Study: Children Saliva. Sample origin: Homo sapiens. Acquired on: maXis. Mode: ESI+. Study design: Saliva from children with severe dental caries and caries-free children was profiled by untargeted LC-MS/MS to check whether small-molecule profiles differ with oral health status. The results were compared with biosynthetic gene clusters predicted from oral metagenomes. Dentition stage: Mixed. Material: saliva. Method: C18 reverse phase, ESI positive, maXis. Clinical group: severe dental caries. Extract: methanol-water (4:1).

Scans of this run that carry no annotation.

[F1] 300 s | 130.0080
78.9983 616
95.0493 767
99.0114 725
111.9809 582
130.0079 999

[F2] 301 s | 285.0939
84.9506 21
95.0914 48
98.1040 25
113.0594 36
115.9562 23
121.0301 32
149.1303 20
180.1114 27
181.9733 22
200.0166 32
207.1467 33
208.8323 22
219.1753 20
226.2533 36
227.1446 33
229.2088 32
240.0608 48
241.0300 29
249.2580 38
251.2037 32
252.0645 22
253.0654 221
254.0699 65
255.0688 26
265.0753 31
267.0997 34
267.2144 26
267.2634 26
268.0922 341
269.0971 162
269.1565 29
269.2179 29
269.2602 23
270.0905 42
283.1872 23
285.0940 999

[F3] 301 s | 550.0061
115.9376 154
115.9565 388
117.0691 143
123.0786 150
133.9952 238
192.9638 181
222.9973 172
225.0007 203
226.9946 159
228.9166 223
229.9185 148
232.9216 157
274.9364 203
299.9285 152
300.2514 203
334.7888 121
356.7245 187
364.0435 165
379.0623 146
434.9242 251
440.4773 245
456.9809 157
464.9594 152
507.8508 174
521.2985 121
526.4894 203
526.9947 999
527.1751 135
527.5266 216
528.0129 152
538.4291 130
538.5012 320
539.0002 139
539.5140 176
545.9671 126
550.0070 613

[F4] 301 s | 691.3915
169.0896 166
177.0873 387
178.0862 111
207.0997 547
208.0952 285
253.1351 86
270.1331 94
277.1175 92
283.0965 91
283.1530 999
284.1579 214
299.2067 83
315.1743 863
316.1693 89
317.1917 146
329.3008 165
336.1731 102
344.0959 131
345.1781 125
345.2047 92
346.1916 122
359.2045 194
383.1810 85
419.8115 126
427.0116 89
440.0175 150
444.1119 111
475.2693 99
494.2726 125
500.0066 85
500.6972 96
521.2716 102
564.6694 82
597.3232 108
629.3342 86
659.3447 424

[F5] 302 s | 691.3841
148.0610 68
163.0718 150
173.0223 58
177.0909 410
207.0974 777
208.0967 98
239.1255 69
247.0846 69
253.1361 89
269.1413 61
283.1506 999
284.1628 226
289.8828 87
301.1582 89
313.1624 209
315.1786 808
330.1920 56
345.1854 611
354.0781 94
359.2169 216
378.2242 62
382.1902 79
484.9720 65
504.9855 74
533.7965 63
588.0646 64
609.0030 63
627.3213 114
627.3599 63
629.3488 62
630.3123 58
638.9725 71
654.6356 79
659.3644 150
660.3548 65
667.0536 63

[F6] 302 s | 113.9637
113.9651 534
114.0914 999

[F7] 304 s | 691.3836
177.0879 479
207.0996 999
208.0953 109
232.9183 48
239.1266 101
240.1150 61
240.8839 60
253.1412 45
271.0608 46
283.1494 732
284.1666 67
285.1688 44
293.1306 42
301.1552 66
315.1754 520
315.2192 53
345.1065 45
345.1885 911
346.2017 43
484.2053 44
508.8311 50
512.6823 59
514.1494 41
521.2964 77
553.0217 50
578.8593 66
589.0361 64
593.6136 47
597.2839 42
610.0097 44
620.9349 46
629.3438 84
653.8880 53
659.3428 88
659.4340 62
660.3518 138

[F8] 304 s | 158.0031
95.9713 267
106.9935 999
114.9575 167
116.9706 306
117.0030 155
118.9414 167
120.0217 172
128.9486 144
157.9995 561

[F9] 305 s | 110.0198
82.9970 114
87.0042 812
90.0079 148
90.9457 22
91.0074 65
96.0114 66
99.0133 259
99.9461 55
105.0665 18
110.0202 999

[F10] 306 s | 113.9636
102.0090 183
113.9651 999

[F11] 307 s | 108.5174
82.9984 850
86.0062 446
87.0033 644
90.9055 413
97.0012 999

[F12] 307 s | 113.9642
95.0969 29
96.9576 86
113.9641 999

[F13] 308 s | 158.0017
88.9667 92
95.9775 113
106.9924 999
116.9300 105
116.9771 463
117.9529 85
125.0154 24
125.0406 23
128.9492 95
133.9924 100
134.0596 119
135.9681 66
139.0099 41
158.0041 665

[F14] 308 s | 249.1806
84.9611 547
115.9608 365
131.0862 571
133.9696 460
156.9973 539
167.1390 610
174.1147 539
183.0068 753
188.9276 983
206.9145 999
206.9641 618
210.0034 436
213.9741 555
224.9296 579
236.1092 713
245.9795 103

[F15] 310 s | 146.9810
83.0144 359
88.9837 462
118.0623 301
123.9626 941
129.9269 50
129.9437 359
130.0093 999
131.9600 268
133.9610 244

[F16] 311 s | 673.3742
177.0889 691
178.0865 114
181.9990 30
197.0942 36
207.0988 944
208.0974 143
225.0851 41
253.1409 41
269.1291 33
283.1512 999
284.1541 207
285.1632 30
302.1683 32
326.1048 31
329.1922 35
330.2128 45
331.2030 41
346.2014 31
359.2009 853
360.2028 165
361.2069 61
377.2089 45
396.9969 52
414.2067 47
417.1666 37
418.2621 35
437.1913 52
511.0749 31
518.9557 52
574.5677 47
578.0170 30
584.1605 32
597.3101 31
631.2007 31
670.0797 33
673.3784 391

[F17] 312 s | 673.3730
177.0878 285
178.0914 67
207.0282 68
207.0717 96
207.0968 999
208.1050 139
234.1582 106
235.0029 106
250.0781 59
281.1084 78
283.1485 744
284.1567 53
286.1466 83
287.8312 103
301.1487 39
302.1696 60
305.2179 111
309.1952 99
320.9730 91
347.9969 85
359.2042 892
360.2084 177
377.2079 80
395.1471 66
406.0182 68
415.2051 73
419.3286 59
437.1900 99
487.2804 67
516.8041 117
582.1224 103
582.3066 47
591.0008 45
633.1409 57
656.1520 66
673.3763 241

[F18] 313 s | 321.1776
160.0828 106
198.8757 142
205.0115 113
235.9828 64
236.9689 126
243.0370 62
258.2261 80
260.2339 64
262.7925 93
266.2537 113
274.0518 106
277.0137 128
279.0983 999
279.1407 210
279.9585 26
280.1049 308
283.8666 22
297.0229 102
297.0639 226
303.0779 182
319.2148 102

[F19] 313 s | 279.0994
107.9667 729
151.8048 190
169.0189 559
179.0865 979
182.1440 270
194.9874 620
217.9508 929
223.1024 999
233.0585 559
236.9676 680
239.1569 699
265.1678 370
277.1740 559
277.2232 590

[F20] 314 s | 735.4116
135.0814 44
169.1325 62
177.0874 402
177.2057 40
178.0916 67
178.1654 47
184.0725 51
207.0976 801
208.0640 45
208.1045 93
213.0736 42
223.1335 55
253.1442 59
283.1515 999
283.3260 81
285.1662 39
329.1966 180
359.2037 931
359.3056 39
360.2147 81
377.2174 108
387.0159 44
389.2165 136
407.2274 86
477.3864 38
502.8513 52
569.1953 40
673.3709 214
673.6510 38
674.3864 206
675.3757 41
694.0081 44
703.3880 365
704.3867 102
705.4033 51
733.3939 57

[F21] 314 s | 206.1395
86.0608 203
97.9970 188
180.0317 75
206.1363 999

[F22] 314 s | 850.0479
175.9934 58
183.0060 60
184.0631 85
260.0503 113
269.1971 63
330.9537 61
331.0441 60
357.9516 63
385.0344 58
391.9275 69
422.9935 64
428.7629 58
449.9645 56
476.8782 68
482.9998 55
524.8676 105
534.9871 58
563.9613 59
568.5001 85
580.0556 96
583.9639 65
584.9759 62
635.9707 98
637.0944 77
640.0488 60
673.1663 66
675.9962 107
693.9813 62
736.9371 91
752.4354 81
806.5729 63
808.0044 999
808.9957 337
812.8691 79
848.4278 65
850.0394 391

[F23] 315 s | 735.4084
177.0864 503
178.0913 66
207.0978 727
208.1028 65
253.1389 91
283.1517 999
284.1529 139
285.1646 31
301.1666 25
302.1782 28
313.1612 50
329.1947 52
330.1934 41
359.2023 928
360.2054 159
361.2074 35
377.2129 124
378.0200 24
378.2141 32
389.2243 56
389.2634 21
407.2347 37
607.0794 21
673.3719 188
674.3678 50
702.2463 21
703.3847 813
704.3882 297
705.4011 40

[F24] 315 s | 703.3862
115.1127 88
177.0876 502
207.0987 647
208.1023 319
237.0311 96
239.1253 112
264.8675 107
283.1498 999
284.1486 145
315.8101 123
327.0355 90
329.1886 131
359.1988 309
360.2092 147
370.9646 93
377.2216 148
379.2196 90
383.3772 114
400.8297 110
445.9609 109
449.1683 134
451.1051 107
490.6737 155
535.3192 123
557.5930 120
559.0292 109
559.9390 107
580.9199 90
639.5193 115
640.0006 103
641.0314 93
653.0477 95
653.2938 129
664.0699 93
673.3680 325
703.3765 166

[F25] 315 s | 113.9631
90.9473 103
103.0100 190
113.9640 999

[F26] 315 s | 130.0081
84.0431 199
90.0080 235
93.1237 42
98.9677 55
99.0087 212
102.0884 238
113.9605 230
124.9567 165
125.0075 180
130.0095 999

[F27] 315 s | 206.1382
102.0544 102
116.9718 80
125.8761 98
150.9402 112
165.9706 153
175.1114 87
206.1363 999

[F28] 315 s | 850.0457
217.0901 49
227.9261 45
228.9073 61
244.0740 58
244.9205 59
245.0312 54
298.1552 55
304.9215 77
310.1053 77
312.9981 71
339.9633 88
340.9174 55
413.2161 71
429.9598 44
431.9417 89
502.8142 46
509.1101 61
513.9730 51
523.9420 52
550.2706 54
554.2281 44
563.9746 72
578.9293 66
621.1511 60
635.9846 46
663.3227 61
675.9850 152
704.9537 46
777.6072 59
787.0134 61
807.9962 999
809.0000 112
829.0247 60
830.1975 66
830.9688 64
850.0447 391

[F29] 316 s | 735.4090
177.0883 516
207.0989 706
208.0996 46
239.1262 20
253.1426 74
254.1457 32
283.1514 881
283.2104 27
284.1535 195
285.1628 30
301.1606 33
313.1643 38
315.1798 40
329.1946 58
359.2029 997
360.2055 207
377.2156 130
378.2108 30
389.2132 88
390.2171 25
673.3722 175
674.3804 49
703.3879 999
703.4863 20
704.3900 309
705.3882 107

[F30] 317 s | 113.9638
86.0613 178
100.9470 126
104.0082 166
113.9622 999

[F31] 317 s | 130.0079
78.9932 263
98.9330 95
118.9661 169
130.0085 999

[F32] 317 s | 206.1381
105.0672 963
143.9984 599
156.9738 736
171.1139 636
172.1157 836
182.9895 899
188.1293 999
204.1911 681

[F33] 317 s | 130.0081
86.0175 169
88.0150 78
88.9842 118
108.0228 134
108.9074 17
110.0198 95
113.9619 111
130.0094 999

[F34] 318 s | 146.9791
105.9531 246
121.9664 121
123.0147 98
123.9611 280
125.1474 82
130.0050 299
133.9566 278
134.0175 118
137.0091 208
146.9796 999

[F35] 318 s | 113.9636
90.9506 181
100.0272 163
113.9643 999

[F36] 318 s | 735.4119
177.0867 293
184.0783 115
207.1018 420
208.0988 90
221.1479 109
241.0177 140
253.1420 79
283.1520 214
284.1670 203
307.0494 74
320.8951 79
321.2302 104
329.1916 231
332.0729 77
351.2479 113
359.2029 645
377.2205 305
428.8736 88
447.2016 109
477.1638 124
520.5941 105
530.8088 101
556.0203 98
572.8254 154
582.5675 120
586.0211 110
629.3306 74
634.1321 72
660.6261 115
673.3678 179
674.8530 83
698.1893 129
703.3837 999
704.3893 145
704.4361 151
725.5828 118

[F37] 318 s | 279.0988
89.0244 999
90.9783 263
97.0606 178
99.0427 185
145.0855 144
151.0208 425
151.1411 192
168.0341 366
185.1493 303
234.1387 200
263.1946 270
277.0317 104
277.1805 533
277.2132 300

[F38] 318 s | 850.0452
210.9725 104
227.9284 71
230.0596 105
235.9767 58
236.9624 54
239.0214 75
276.9661 61
303.0739 54
321.1473 51
329.9736 51
357.2332 68
368.9791 73
372.8770 77
431.9586 82
445.7244 68
452.9360 68
461.0063 73
471.6985 50
508.8704 49
510.9366 52
523.9583 83
533.0227 56
541.9713 78
571.7148 55
583.9659 78
675.9772 140
681.4886 54
792.1906 78
807.5712 79
808.0077 999
809.0252 91
810.0037 72
811.0137 70
823.5744 50
831.9595 78
850.0565 436

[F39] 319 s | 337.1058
95.0832 129
172.0202 83
179.1076 125
195.1214 82
238.1412 66
262.1868 59
266.0311 86
279.2398 79
307.1393 33
313.0030 94
321.2010 118
331.9611 77
337.1030 999

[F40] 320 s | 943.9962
123.0704 231
184.0684 202
239.1239 192
254.9372 228
256.0165 185
295.1353 218
303.0643 114
303.8845 286
305.2411 316
376.8414 166
404.7298 195
405.0298 215
412.7476 68
431.2252 169
453.9713 225
561.7354 403
577.8355 137
583.3233 88
627.7872 250
645.9252 234
662.2609 270
662.6355 114
672.7513 94
687.4451 166
752.7300 133
780.6182 137
791.7422 163
791.9588 215
828.0833 257
834.7328 273
847.2988 68
853.8885 221
886.8254 169
906.7107 85
925.2153 52
943.9963 999
